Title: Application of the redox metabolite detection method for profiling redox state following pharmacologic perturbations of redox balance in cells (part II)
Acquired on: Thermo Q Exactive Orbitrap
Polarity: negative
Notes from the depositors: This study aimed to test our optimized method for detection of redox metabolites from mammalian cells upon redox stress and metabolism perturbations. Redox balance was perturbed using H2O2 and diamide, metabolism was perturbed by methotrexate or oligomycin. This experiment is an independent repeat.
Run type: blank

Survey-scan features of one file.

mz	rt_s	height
135.971	128	3.5e5
121.030	128	3.3e5
114.934	128	1.3e5
136.892	128	7.9e4
105.989	128	5.5e4
166.054	130	1.6e6
91.022	130	5.3e5
225.008	130	5.1e4
272.883	130	4.9e4
228.160	130	4.5e4
120.057	130	4.4e4
107.050	130	4.2e4
201.113	130	3.8e4
163.077	132	8.1e4
159.103	132	4.7e4
145.087	132	4.2e4
260.129	132	4.1e4
187.134	132	3.8e4
260.929	132	3.3e4
205.087	132	3.2e4
259.106	133	3.1e4
115.076	134	6.9e5
183.103	134	9.2e4
156.943	134	6.6e4
221.118	134	4.4e4
309.102	134	4.2e4
145.124	134	3.9e4
207.012	134	3.5e4
166.054	141	1.7e6
91.022	141	5.0e5
262.908	141	3.3e4
133.066	143	3.1e4
155.071	145	4.3e4
169.087	147	5.5e4
131.071	147	3.6e4
166.054	150	1.6e6
101.981	150	3.2e4
81.046	152	6.1e5
149.001	152	5.0e4
91.022	156	2.1e6
